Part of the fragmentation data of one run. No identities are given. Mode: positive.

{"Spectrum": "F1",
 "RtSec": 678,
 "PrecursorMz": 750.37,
 "moz": [709.38, 710.38, 711.38, 226.95, 712.39, 709.44, 494.58, 693.35, 362.93, 158.96, 495.56, 455.31, 750.51, 178.11, 252.88, 328.88, 708.19, 710.49, 639.42, 292.00, 378.90, 498.90, 692.86, 367.71, 747.84, 147.12, 238.17, 433.80],
 "RelativeIntensity": [100, 66, 49, 33, 23, 17, 16, 16, 15, 15, 15, 11, 11, 11, 11, 10, 10, 10, 9, 9, 9, 9, 9, 9, 9, 9, 9, 9]}

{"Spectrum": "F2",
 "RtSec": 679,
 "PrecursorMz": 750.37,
 "moz": [709.38, 711.37, 710.39, 712.38, 226.95, 713.38, 746.84, 362.92, 430.92, 494.57, 693.36, 446.87, 127.76, 623.30, 642.92, 456.83, 610.92, 657.07, 669.45, 307.14, 438.19, 566.88, 200.00, 453.17, 568.90, 473.14, 662.47, 709.46],
 "RelativeIntensity": [100, 71, 52, 22, 16, 13, 12, 11, 11, 10, 10, 8, 7, 7, 7, 7, 7, 7, 7, 6, 6, 6, 6, 6, 6, 6, 6, 6]}

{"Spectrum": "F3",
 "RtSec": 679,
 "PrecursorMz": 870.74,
 "moz": [226.95, 430.91, 362.93, 566.89, 294.94, 702.86, 838.82, 420.88, 469.33, 533.06, 868.66, 439.51, 868.58, 601.56, 363.93, 331.11, 438.50, 527.11, 633.90, 59.24, 151.11, 200.97, 256.99, 567.73, 151.07, 227.95, 439.15, 468.53],
 "RelativeIntensity": [100, 51, 42, 27, 22, 20, 16, 14, 14, 14, 13, 13, 12, 12, 11, 10, 10, 10, 10, 10, 10, 9, 9, 9, 9, 9, 9, 9]}

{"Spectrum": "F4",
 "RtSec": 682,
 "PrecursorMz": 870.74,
 "moz": [226.95, 362.92, 430.91, 158.96, 566.89, 730.92, 737.40, 498.90, 867.56, 568.88, 702.87, 438.51, 868.56, 396.25, 363.97, 735.53, 634.85, 434.90, 439.29, 594.53, 488.99, 469.95, 708.80, 200.95, 228.95, 242.93, 494.57, 783.06],
 "RelativeIntensity": [100, 34, 29, 27, 20, 18, 16, 16, 16, 15, 15, 14, 13, 12, 11, 11, 11, 11, 10, 10, 10, 10, 10, 10, 10, 10, 10, 10]}

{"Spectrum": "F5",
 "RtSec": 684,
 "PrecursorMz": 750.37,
 "moz": [709.38, 711.38, 710.38, 712.38, 713.39, 693.35, 695.35, 494.56, 694.35, 226.95, 750.41, 653.32, 709.24, 750.51, 158.97, 696.35, 748.56],
 "RelativeIntensity": [100, 56, 48, 19, 8, 7, 4, 3, 3, 3, 3, 3, 2, 2, 2, 2, 2]}

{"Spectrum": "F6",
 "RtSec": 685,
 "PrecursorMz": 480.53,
 "moz": [480.55, 480.50, 242.28, 413.27, 252.88, 312.32, 242.23, 176.03, 240.28, 478.69, 244.96, 331.25, 462.49, 478.49, 228.27, 376.31, 251.61, 480.66, 242.94, 344.13, 383.01, 365.86, 480.32, 227.02, 295.04, 313.53, 477.29],
 "RelativeIntensity": [100, 18, 9, 8, 7, 6, 5, 5, 5, 5, 5, 5, 5, 5, 5, 5, 4, 4, 4, 4, 4, 4, 4, 4, 4, 4, 3]}

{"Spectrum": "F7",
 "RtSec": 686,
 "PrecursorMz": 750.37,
 "moz": [709.38, 711.38, 710.38, 712.38, 713.39, 693.35, 226.95, 695.35],
 "RelativeIntensity": [100, 62, 46, 18, 5, 4, 3, 3]}

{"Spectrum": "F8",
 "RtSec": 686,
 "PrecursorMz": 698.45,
 "moz": [698.48, 226.95, 430.91, 566.89, 362.93, 498.90, 696.01, 696.51, 158.96, 698.60, 620.38, 664.45, 190.90, 696.59, 163.68, 580.82, 666.57, 304.89, 693.04, 392.19, 294.94, 567.90, 227.96, 416.28, 429.25, 687.99, 146.41, 251.33],
 "RelativeIntensity": [100, 46, 21, 20, 12, 9, 7, 7, 6, 5, 5, 4, 4, 4, 4, 4, 4, 4, 4, 4, 4, 4, 4, 4, 4, 4, 4, 4]}

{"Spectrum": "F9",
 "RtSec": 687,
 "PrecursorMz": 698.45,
 "moz": [698.49, 430.91, 226.95, 566.89, 634.88, 362.93, 498.90, 696.51, 294.94, 558.85, 158.97, 311.29, 664.92, 695.44, 698.83, 123.41, 289.24, 330.83, 696.63, 354.91, 695.95, 173.15, 667.28, 696.01, 631.79, 50.39, 665.45, 405.29],
 "RelativeIntensity": [100, 35, 24, 14, 12, 9, 6, 6, 6, 5, 5, 3, 3, 3, 3, 3, 3, 3, 3, 3, 3, 2, 2, 2, 2, 2, 2, 2]}

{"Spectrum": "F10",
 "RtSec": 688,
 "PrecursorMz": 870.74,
 "moz": [226.95, 498.90, 430.91, 158.96, 838.82, 494.56, 830.29, 566.89, 362.92, 868.55, 867.75, 601.12, 142.24, 702.88, 200.96, 226.99, 666.81, 252.88, 294.86, 58.82, 615.46, 626.83, 227.96, 308.00, 568.89, 567.04, 600.32, 832.29],
 "RelativeIntensity": [100, 24, 24, 24, 18, 18, 17, 16, 15, 14, 12, 12, 11, 11, 10, 9, 9, 9, 9, 9, 9, 8, 8, 8, 8, 8, 8, 8]}

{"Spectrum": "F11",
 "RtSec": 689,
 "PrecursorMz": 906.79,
 "moz": [226.95, 634.87, 362.93, 430.91, 702.87, 904.57, 158.96, 294.94, 566.89, 498.91, 583.25, 581.23, 838.83, 494.56, 537.24, 770.85, 625.26, 742.97, 273.99, 703.89, 772.36, 79.97, 346.77, 434.89, 465.23, 158.53, 228.96, 160.97],
 "RelativeIntensity": [100, 39, 35, 25, 24, 17, 17, 15, 14, 12, 12, 12, 11, 11, 11, 11, 11, 10, 9, 9, 9, 9, 9, 8, 8, 8, 8, 8]}

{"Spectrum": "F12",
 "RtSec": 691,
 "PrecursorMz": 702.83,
 "moz": [226.95, 430.91, 699.49, 345.16, 698.99, 498.90, 158.97, 566.89, 362.93, 670.46, 700.50, 289.10, 402.22, 401.22, 432.91, 305.08, 567.89, 634.88, 227.95, 663.42, 158.02, 253.14, 379.15, 228.95, 431.92, 699.98, 148.12, 233.10],
 "RelativeIntensity": [100, 62, 35, 34, 29, 27, 22, 20, 14, 13, 13, 12, 10, 9, 9, 8, 8, 7, 7, 7, 7, 7, 7, 7, 7, 7, 7, 7]}

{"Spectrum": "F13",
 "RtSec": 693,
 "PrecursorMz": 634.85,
 "moz": [362.93, 430.91, 226.95, 158.96, 498.90, 294.94, 431.92, 566.88, 363.93, 227.95, 632.43, 337.05, 160.97, 635.15, 404.94, 632.10, 568.89, 353.48, 430.99, 510.56, 634.72, 294.04, 633.14, 99.87, 330.91, 501.96, 210.99, 432.92],
 "RelativeIntensity": [100, 95, 81, 40, 17, 13, 10, 10, 9, 8, 7, 7, 7, 5, 5, 5, 5, 5, 5, 5, 5, 4, 4, 4, 4, 4, 4, 4]}

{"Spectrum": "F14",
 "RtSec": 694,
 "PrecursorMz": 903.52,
 "moz": [226.95, 430.91, 362.93, 903.56, 158.96, 566.89, 634.87, 498.90, 523.60, 294.94, 770.85, 635.88, 633.80, 107.58, 133.99, 410.05, 562.52, 360.20, 212.85, 286.99, 292.97, 625.35, 626.33, 306.63, 363.94, 484.34, 538.25, 838.84],
 "RelativeIntensity": [100, 35, 31, 26, 24, 24, 24, 22, 18, 16, 12, 12, 12, 12, 11, 10, 10, 10, 10, 10, 9, 9, 9, 9, 9, 9, 9, 9]}

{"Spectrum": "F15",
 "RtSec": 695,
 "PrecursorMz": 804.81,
 "moz": [226.95, 430.92, 362.93, 158.96, 634.88, 770.85, 471.67, 801.67, 494.23, 273.18, 802.90, 499.91, 801.48, 802.65, 299.12, 146.12, 711.39, 498.90, 200.95, 276.94, 522.62, 666.86, 227.95, 414.26, 523.48, 636.85, 802.98, 294.93],
 "RelativeIntensity": [100, 30, 28, 14, 14, 13, 13, 11, 11, 10, 10, 10, 10, 10, 9, 9, 9, 9, 8, 8, 8, 8, 8, 8, 8, 8, 8, 8]}

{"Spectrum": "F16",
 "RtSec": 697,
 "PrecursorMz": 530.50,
 "moz": [226.95, 530.53, 528.56, 530.38, 527.56, 158.98, 497.82, 263.13, 451.36, 158.96, 530.29, 465.09, 98.72, 259.08, 294.94, 376.85, 215.10, 340.36, 528.39, 362.97, 240.57, 273.56, 496.30, 142.11, 327.02, 352.90, 528.44, 498.50],
 "RelativeIntensity": [100, 24, 20, 13, 12, 12, 11, 11, 11, 10, 10, 10, 9, 9, 9, 9, 9, 9, 9, 9, 9, 9, 9, 8, 8, 8, 8, 8]}

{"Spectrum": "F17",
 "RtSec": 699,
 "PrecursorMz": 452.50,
 "moz": [452.52, 420.01, 214.25, 414.27, 191.14, 371.16, 372.16, 226.95, 368.95, 184.89, 379.26, 388.20, 218.92, 189.02, 256.29, 265.08, 282.32, 413.26, 449.29],
 "RelativeIntensity": [100, 10, 10, 10, 9, 9, 9, 9, 8, 8, 8, 8, 8, 8, 7, 7, 7, 6, 5]}

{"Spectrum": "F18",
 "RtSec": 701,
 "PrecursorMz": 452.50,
 "moz": [452.52, 413.27, 226.95, 158.96, 450.33, 385.17, 450.75, 341.87, 318.17, 337.86, 339.99, 45.13, 360.62, 452.61, 226.25, 340.85, 187.04, 452.81, 228.27, 438.39, 259.03, 261.02, 414.00, 452.28, 452.36, 361.86, 417.61, 242.29],
 "RelativeIntensity": [100, 9, 6, 5, 5, 4, 4, 4, 3, 3, 3, 3, 3, 3, 3, 3, 3, 3, 3, 3, 3, 3, 3, 3, 3, 3, 3, 3]}

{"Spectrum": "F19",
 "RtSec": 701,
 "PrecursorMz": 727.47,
 "moz": [685.43, 727.50, 686.44, 226.95, 320.87, 687.44, 362.93, 688.44, 508.54, 727.67, 719.47, 207.13, 615.77, 425.62, 488.87, 692.83, 727.78, 285.57, 725.38, 661.79, 198.08, 357.15, 702.86, 705.42, 693.98, 711.46, 158.96, 413.23],
 "RelativeIntensity": [100, 66, 38, 30, 19, 17, 17, 16, 13, 13, 12, 11, 11, 10, 10, 10, 10, 10, 10, 9, 9, 9, 9, 9, 9, 9, 8, 8]}

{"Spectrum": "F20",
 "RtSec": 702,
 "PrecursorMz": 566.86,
 "moz": [362.93, 226.95, 430.92, 158.96, 294.94, 566.63, 564.61, 498.90, 431.91, 227.96, 363.93, 432.91, 432.85, 282.31, 522.56, 363.98, 520.59, 523.56, 364.93, 279.28, 284.29, 482.97, 115.26, 533.33, 233.13, 522.83, 170.56, 206.39],
 "RelativeIntensity": [100, 94, 62, 32, 27, 13, 11, 9, 9, 6, 6, 5, 5, 5, 5, 4, 4, 4, 4, 4, 4, 4, 3, 3, 3, 3, 3, 3]}

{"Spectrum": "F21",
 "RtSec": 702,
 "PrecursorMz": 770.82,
 "moz": [226.95, 362.92, 430.92, 158.97, 566.89, 498.90, 473.07, 417.02, 634.87, 227.95, 568.90, 770.86, 474.09, 147.12, 294.94, 108.08, 345.22, 702.85, 704.86, 162.13, 362.33, 243.94, 124.96, 278.14, 590.73, 583.88, 59.74, 275.13],
 "RelativeIntensity": [100, 63, 53, 53, 47, 31, 29, 17, 15, 15, 15, 13, 11, 11, 11, 9, 9, 9, 9, 8, 8, 8, 8, 8, 8, 8, 8, 8]}

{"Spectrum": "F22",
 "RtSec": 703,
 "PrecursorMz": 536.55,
 "moz": [536.58, 492.54, 284.30, 489.80, 533.36, 518.55, 128.96, 432.90, 536.67, 469.95, 528.54, 496.52, 265.97, 256.26, 520.56, 534.06, 173.35, 309.00, 336.92, 399.17, 423.81, 451.79, 398.94, 497.37, 281.28, 534.33, 110.10, 235.13],
 "RelativeIntensity": [100, 15, 12, 12, 10, 9, 9, 9, 9, 8, 8, 8, 8, 8, 8, 8, 7, 7, 7, 7, 7, 7, 7, 7, 7, 7, 7, 7]}

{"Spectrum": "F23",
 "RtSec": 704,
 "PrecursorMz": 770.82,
 "moz": [226.95, 498.90, 362.93, 430.92, 566.89, 158.96, 473.07, 499.91, 634.88, 417.01, 147.12, 431.92, 702.86, 611.49, 190.10, 483.00, 720.48, 414.24, 520.57, 635.03, 235.14, 144.68, 634.56, 700.51, 402.22, 494.58, 227.96, 615.01],
 "RelativeIntensity": [100, 65, 53, 48, 38, 26, 24, 21, 15, 14, 12, 12, 10, 10, 9, 9, 9, 9, 8, 8, 8, 8, 8, 8, 8, 8, 7, 7]}

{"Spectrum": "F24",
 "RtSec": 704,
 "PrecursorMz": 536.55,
 "moz": [536.58, 284.30, 492.55, 226.95, 482.53, 371.17, 128.96, 168.14, 534.55, 202.21, 270.35, 467.38, 534.61, 241.27, 471.80, 533.83, 367.08, 285.82, 396.25, 130.69, 203.15, 336.92, 520.56, 493.56, 268.30, 199.00, 286.30, 318.45],
 "RelativeIntensity": [100, 14, 14, 13, 12, 9, 9, 8, 8, 8, 8, 8, 8, 7, 7, 7, 7, 7, 7, 7, 7, 7, 7, 7, 6, 6, 6, 6]}

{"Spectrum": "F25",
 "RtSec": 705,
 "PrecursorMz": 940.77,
 "moz": [226.95, 362.93, 158.96, 299.03, 770.85, 294.93, 940.58, 494.58, 365.91, 566.89, 872.78, 289.25, 327.11, 200.95, 430.91, 494.12, 736.87, 438.21, 96.66, 137.09, 940.84, 634.88, 573.23, 268.96, 439.90, 667.89, 611.24, 734.78],
 "RelativeIntensity": [100, 20, 17, 12, 10, 10, 9, 9, 8, 8, 8, 7, 7, 7, 7, 7, 7, 7, 7, 7, 7, 6, 6, 6, 6, 6, 6, 6]}

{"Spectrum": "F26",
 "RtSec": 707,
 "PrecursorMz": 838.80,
 "moz": [226.95, 566.89, 702.87, 430.91, 634.88, 498.91, 362.93, 158.96, 770.85, 703.86, 838.57, 635.87, 771.86, 567.89, 227.95, 838.84, 268.97, 294.94, 173.08, 569.83, 154.77, 295.90, 719.46, 552.53, 703.71, 808.03, 219.08, 499.91],
 "RelativeIntensity": [100, 65, 46, 26, 24, 21, 15, 14, 13, 9, 9, 9, 9, 9, 8, 8, 7, 7, 7, 7, 6, 6, 6, 5, 5, 5, 5, 5]}

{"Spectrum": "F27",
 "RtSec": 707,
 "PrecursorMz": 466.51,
 "moz": [466.53, 466.32, 466.82, 464.51, 464.38, 362.91, 226.95, 425.26, 158.97, 227.26, 371.40, 463.29, 242.28, 277.15, 370.99, 464.28, 436.76, 375.25, 291.02, 129.82, 430.93, 158.95, 333.24],
 "RelativeIntensity": [100, 17, 14, 10, 9, 9, 8, 8, 8, 7, 7, 7, 7, 7, 7, 7, 6, 6, 6, 6, 6, 5, 5]}

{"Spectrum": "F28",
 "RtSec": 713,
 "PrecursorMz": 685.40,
 "moz": [685.43, 226.95, 430.92, 362.93, 683.42, 158.96, 634.86, 518.17, 685.14, 685.72, 685.76, 272.03, 451.96, 494.55, 347.23, 439.20, 496.26, 200.96, 243.17, 199.13, 239.09, 356.07, 580.18, 294.94, 648.59, 685.59, 226.85, 378.89],
 "RelativeIntensity": [100, 3, 3, 2, 2, 1, 1, 1, 1, 1, 1, 1, 1, 1, 1, 1, 1, 1, 1, 1, 1, 1, 1, 1, 1, 1, 1, 1]}

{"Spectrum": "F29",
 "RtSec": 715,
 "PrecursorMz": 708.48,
 "moz": [495.27, 663.45, 708.51, 496.27, 551.33, 664.46, 607.39, 439.20, 552.33, 608.40, 383.14, 226.95, 705.51, 440.20, 494.58, 497.28, 321.86, 497.89, 158.90, 705.46, 158.96, 362.93, 162.14, 664.08, 289.11, 303.63, 553.34, 291.06],
 "RelativeIntensity": [100, 95, 87, 58, 46, 32, 30, 27, 24, 20, 16, 16, 14, 12, 12, 12, 10, 10, 9, 9, 9, 9, 9, 9, 9, 9, 9, 9]}

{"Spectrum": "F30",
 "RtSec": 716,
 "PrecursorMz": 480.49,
 "moz": [480.51, 284.29, 228.23, 242.28, 180.12, 312.34, 95.15, 102.09, 258.27, 175.95, 343.15, 478.29, 478.41, 101.87, 480.42, 257.27, 441.30, 148.98, 256.26, 327.35, 362.99, 451.35, 263.13, 461.25, 445.13, 209.85, 442.29, 385.83],
 "RelativeIntensity": [100, 14, 9, 6, 6, 5, 4, 4, 4, 4, 4, 4, 4, 4, 4, 4, 4, 4, 4, 4, 4, 4, 3, 3, 3, 3, 3, 3]}

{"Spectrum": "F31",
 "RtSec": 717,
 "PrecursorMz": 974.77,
 "moz": [226.95, 430.92, 494.57, 158.96, 838.84, 495.56, 362.93, 566.88, 770.87, 294.94, 702.86, 906.84, 838.90, 309.13, 311.25, 771.85, 494.64, 605.71, 962.93, 301.21, 216.93, 354.90, 419.33, 85.59, 316.32, 289.70, 228.97, 909.74],
 "RelativeIntensity": [100, 33, 26, 24, 18, 18, 16, 16, 13, 12, 10, 9, 9, 8, 8, 8, 7, 7, 7, 7, 6, 6, 6, 6, 6, 6, 6, 6]}

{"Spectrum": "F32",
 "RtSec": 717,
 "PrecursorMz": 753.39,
 "moz": [685.44, 709.38, 711.38, 710.39, 686.44, 712.38, 687.45, 362.93, 430.92, 158.96, 753.43, 226.95, 713.39, 696.35, 751.50, 243.17, 550.99, 753.54, 709.48, 711.27, 750.54, 689.07, 407.07, 641.37, 653.33, 176.01, 265.96, 498.91],
 "RelativeIntensity": [100, 44, 41, 37, 30, 26, 16, 12, 12, 12, 11, 10, 8, 6, 6, 5, 5, 5, 4, 4, 4, 4, 4, 4, 4, 4, 4, 4]}

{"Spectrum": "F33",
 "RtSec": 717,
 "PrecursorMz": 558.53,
 "moz": [558.56, 555.41, 226.96, 227.13, 216.92, 554.87, 387.26, 363.29, 358.13, 472.26, 352.89, 300.29, 413.94, 287.00, 558.38, 308.88, 425.12, 555.60, 362.92, 519.78, 287.07, 510.56, 90.97, 268.95, 487.44, 556.58, 555.34],
 "RelativeIntensity": [100, 9, 8, 8, 8, 8, 8, 8, 7, 7, 7, 7, 7, 7, 7, 7, 7, 7, 7, 6, 6, 6, 6, 6, 6, 6, 5]}

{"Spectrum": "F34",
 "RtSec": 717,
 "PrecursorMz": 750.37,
 "moz": [709.38, 685.43, 710.38, 686.44, 711.38, 712.38, 226.95, 693.36, 653.32, 713.40, 362.93, 697.75, 746.86, 687.45, 747.84, 709.51, 158.96, 748.56, 388.86, 430.91, 714.39, 406.91, 575.29, 106.95, 458.00, 708.66, 408.31, 690.06],
 "RelativeIntensity": [100, 97, 57, 56, 54, 42, 21, 12, 11, 11, 10, 8, 7, 7, 7, 7, 7, 7, 6, 6, 6, 6, 6, 6, 6, 6, 6, 6]}

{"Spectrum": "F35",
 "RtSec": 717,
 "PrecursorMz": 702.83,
 "moz": [226.95, 430.91, 663.45, 362.92, 566.89, 495.27, 158.97, 498.90, 702.53, 699.50, 551.33, 431.91, 533.84, 352.90, 439.20, 612.92, 659.56, 148.40, 686.43, 700.78, 293.31, 60.67, 459.32, 87.28, 164.12, 62.69, 700.96, 381.89],
 "RelativeIntensity": [100, 68, 43, 34, 33, 29, 27, 22, 12, 11, 11, 10, 10, 8, 8, 8, 8, 8, 8, 8, 7, 7, 7, 7, 7, 7, 7, 7]}

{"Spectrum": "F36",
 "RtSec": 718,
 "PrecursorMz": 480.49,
 "moz": [480.52, 256.27, 441.29, 258.27, 228.23, 284.29, 298.31, 106.22, 256.95, 243.94, 257.27, 374.89, 270.31, 335.86, 186.19, 413.29, 226.97, 335.74, 354.71, 478.48, 467.42, 374.86, 480.13, 480.25],
 "RelativeIntensity": [100, 14, 6, 5, 5, 5, 5, 4, 4, 4, 3, 3, 3, 3, 3, 3, 3, 3, 3, 3, 3, 3, 3, 3]}

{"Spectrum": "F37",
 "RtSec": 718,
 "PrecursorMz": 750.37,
 "moz": [685.43, 711.38, 709.38, 686.44, 710.38, 712.39, 158.97, 226.95, 685.06, 430.92, 653.31, 713.38, 748.57, 368.42, 693.36, 708.96, 450.37, 402.05, 479.12, 747.42, 556.81, 612.93, 687.44, 85.27, 423.26, 423.31, 617.77, 711.19],
 "RelativeIntensity": [100, 74, 71, 60, 52, 18, 17, 12, 10, 9, 9, 8, 7, 6, 6, 6, 6, 6, 6, 6, 6, 6, 5, 5, 5, 5, 5, 5]}

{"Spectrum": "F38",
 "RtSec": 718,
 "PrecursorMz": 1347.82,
 "moz": [685.43, 686.44, 687.44, 1347.89, 226.95, 566.89, 430.91, 1272.17, 296.95, 634.88, 672.60, 227.96, 685.54, 688.43, 894.27, 576.04, 544.93, 294.96, 683.27, 685.33, 728.44, 1178.79, 259.67, 420.87, 689.45, 702.88, 1019.09, 701.39],
 "RelativeIntensity": [100, 45, 17, 9, 9, 8, 5, 4, 4, 4, 4, 4, 4, 4, 4, 4, 4, 4, 4, 3, 3, 3, 3, 3, 3, 3, 3, 3]}

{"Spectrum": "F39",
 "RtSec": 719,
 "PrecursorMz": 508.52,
 "moz": [508.55, 284.29, 257.27, 226.95, 256.26, 506.57, 508.65, 238.26, 319.19, 158.97, 396.55, 268.29, 389.17, 399.80, 130.40, 487.81, 200.20, 413.27, 294.55, 396.42, 167.01, 505.82, 176.02, 239.26, 285.30, 420.01, 340.35, 478.08],
 "RelativeIntensity": [100, 6, 6, 5, 5, 5, 4, 3, 3, 3, 3, 3, 3, 3, 3, 3, 3, 3, 3, 3, 3, 3, 3, 3, 3, 3, 2, 2]}

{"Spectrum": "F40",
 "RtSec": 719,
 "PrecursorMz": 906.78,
 "moz": [226.95, 362.93, 770.86, 702.86, 634.88, 498.90, 566.90, 430.91, 158.96, 241.18, 635.88, 502.49, 903.57, 216.24, 249.15, 430.98, 226.76, 569.89, 494.60, 499.90, 110.49, 216.92, 231.98, 243.19, 371.15, 568.91, 460.22, 902.72],
 "RelativeIntensity": [100, 32, 29, 28, 27, 22, 22, 18, 17, 16, 13, 13, 11, 11, 10, 10, 9, 9, 9, 9, 9, 9, 9, 9, 8, 8, 8, 8]}

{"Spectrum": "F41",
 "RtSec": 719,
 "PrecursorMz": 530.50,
 "moz": [530.53, 528.55, 158.96, 226.95, 527.33, 527.44, 268.29, 296.86, 281.15, 269.31, 471.45, 486.52, 530.62, 453.79, 362.92, 486.97, 264.27, 392.91, 135.05, 221.12, 530.84, 451.79, 521.77, 530.39],
 "RelativeIntensity": [100, 23, 21, 18, 7, 7, 6, 6, 6, 6, 6, 6, 6, 6, 5, 5, 5, 5, 5, 5, 5, 5, 5, 5]}

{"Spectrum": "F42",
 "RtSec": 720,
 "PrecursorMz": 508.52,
 "moz": [508.55, 256.26, 284.30, 226.95, 373.17, 294.94, 508.47, 254.29, 362.92, 158.96, 285.30, 430.93, 304.89, 372.16, 505.51, 439.15, 106.95, 309.04, 214.05, 332.34, 440.16, 474.31, 64.28, 126.14, 367.67, 410.26, 506.32, 467.51],
 "RelativeIntensity": [100, 9, 7, 4, 3, 3, 3, 3, 2, 2, 2, 2, 2, 2, 2, 2, 2, 2, 2, 2, 2, 2, 2, 2, 2, 2, 2, 2]}

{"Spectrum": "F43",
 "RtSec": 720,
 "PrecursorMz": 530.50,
 "moz": [530.53, 226.95, 430.91, 528.55, 158.96, 528.52, 436.01, 530.47, 154.91, 269.31, 294.94, 526.63, 86.92, 498.00, 487.34, 69.41, 226.86, 408.79, 527.53, 253.28, 91.33, 516.99, 482.52, 530.34, 307.51, 527.58, 352.91, 496.34],
 "RelativeIntensity": [100, 35, 15, 11, 10, 9, 9, 9, 7, 7, 7, 7, 6, 6, 6, 6, 6, 6, 6, 5, 5, 5, 5, 5, 5, 5, 5, 5]}

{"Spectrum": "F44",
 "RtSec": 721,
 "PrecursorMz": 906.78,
 "moz": [226.95, 362.93, 634.87, 702.86, 158.97, 770.85, 430.91, 906.85, 294.93, 227.95, 631.24, 566.88, 567.88, 498.90, 903.57, 704.88, 260.97, 760.88, 245.11, 686.45, 241.18, 637.92, 692.95, 224.97, 246.18, 860.79, 439.28, 313.20],
 "RelativeIntensity": [100, 47, 43, 40, 38, 32, 32, 20, 18, 17, 16, 16, 15, 14, 14, 13, 12, 11, 10, 10, 10, 10, 10, 9, 9, 9, 9, 9]}

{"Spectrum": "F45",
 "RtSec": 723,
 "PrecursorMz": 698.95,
 "moz": [226.95, 430.91, 566.89, 158.97, 699.00, 498.90, 567.89, 53.41, 224.03, 362.93, 311.29, 294.95, 634.88, 221.07, 696.52, 164.14, 430.87, 629.09, 227.96, 538.06, 301.21, 169.43, 491.13, 641.56, 336.93, 352.89, 457.26, 696.00],
 "RelativeIntensity": [100, 46, 37, 19, 11, 9, 9, 9, 8, 8, 8, 8, 8, 7, 7, 7, 7, 7, 6, 6, 6, 6, 6, 6, 5, 5, 5, 5]}

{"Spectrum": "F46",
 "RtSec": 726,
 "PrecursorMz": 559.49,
 "moz": [559.52, 559.38, 158.96, 352.90, 321.40, 362.92, 559.70, 218.92, 462.89, 524.36, 557.34, 557.57, 133.10, 478.33, 146.11, 168.93, 517.39, 230.93, 284.01, 294.94, 547.19, 372.17, 394.22, 430.92, 131.09, 511.56, 425.13, 557.44],
 "RelativeIntensity": [100, 21, 10, 8, 7, 7, 7, 6, 6, 6, 6, 6, 6, 6, 6, 5, 5, 5, 5, 5, 5, 5, 5, 5, 5, 5, 4, 4]}

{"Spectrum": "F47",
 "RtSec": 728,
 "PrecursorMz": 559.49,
 "moz": [559.52, 226.95, 559.38, 352.89, 216.92, 557.17, 517.52, 525.32, 557.10, 489.96, 493.13, 495.29, 359.15, 511.39, 555.81, 556.30, 217.93, 362.93, 516.18, 529.65, 557.86, 353.07, 517.40, 553.18, 330.85, 557.56, 559.13, 420.90],
 "RelativeIntensity": [100, 20, 17, 8, 8, 5, 5, 5, 5, 5, 5, 5, 5, 5, 5, 5, 4, 4, 4, 4, 4, 4, 4, 4, 4, 4, 4, 4]}

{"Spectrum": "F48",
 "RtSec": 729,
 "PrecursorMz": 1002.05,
 "moz": [494.56, 226.95, 495.57, 496.57, 702.86, 466.55, 362.92, 467.54, 409.14, 566.90, 624.89, 704.61, 901.83, 430.92, 523.60, 158.96, 999.62, 494.04, 583.87, 634.88, 384.10, 838.84, 447.89, 936.82, 363.93, 447.31, 473.01, 719.84],
 "RelativeIntensity": [100, 42, 26, 17, 16, 16, 16, 13, 13, 10, 10, 10, 9, 9, 9, 8, 8, 8, 8, 8, 8, 8, 8, 7, 7, 7, 7, 7]}

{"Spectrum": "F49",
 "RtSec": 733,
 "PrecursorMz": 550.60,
 "moz": [550.63, 508.54, 298.34, 509.55, 550.58, 548.61, 415.01, 304.55, 314.16, 548.57, 492.56, 173.16, 348.95, 230.93, 335.79, 252.91, 268.29, 100.71, 254.28, 481.26, 548.34, 280.30, 226.95, 243.94, 465.54, 311.32, 484.55, 253.51],
 "RelativeIntensity": [100, 40, 22, 19, 17, 14, 9, 9, 8, 8, 8, 8, 8, 7, 7, 7, 7, 7, 7, 7, 7, 7, 6, 6, 6, 6, 6, 6]}

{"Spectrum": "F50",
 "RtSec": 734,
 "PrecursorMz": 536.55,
 "moz": [536.58, 533.83, 492.54, 534.55, 284.29, 226.96, 520.58, 283.29, 536.45, 142.17, 431.00, 240.28, 363.79, 268.29, 533.54, 400.96, 533.04, 254.28, 392.26, 285.30, 496.98, 282.28, 499.27, 138.08, 230.93, 471.79, 493.53, 533.13],
 "RelativeIntensity": [100, 15, 13, 13, 11, 11, 9, 9, 8, 7, 7, 7, 7, 7, 7, 7, 7, 7, 7, 6, 6, 6, 6, 6, 6, 6, 6, 6]}

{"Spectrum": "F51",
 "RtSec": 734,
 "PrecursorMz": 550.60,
 "moz": [550.63, 508.55, 256.26, 509.55, 548.62, 230.59, 226.26, 298.34, 282.31, 436.51, 547.52, 200.95, 548.43, 312.33, 90.98, 227.26, 408.51, 430.94, 466.53, 548.57, 284.30, 510.54, 518.72, 508.61, 547.60, 294.94, 441.30, 478.28],
 "RelativeIntensity": [100, 16, 12, 12, 11, 9, 8, 8, 8, 7, 7, 7, 7, 6, 6, 6, 6, 6, 6, 6, 6, 6, 6, 6, 6, 6, 6, 6]}

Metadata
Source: Cyanobacteria
Mass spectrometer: maXis
Preparation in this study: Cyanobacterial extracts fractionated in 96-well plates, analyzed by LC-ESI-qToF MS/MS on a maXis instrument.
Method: LC-ESI-qToF MS/MS, maXis
Project: Cyanobacteria
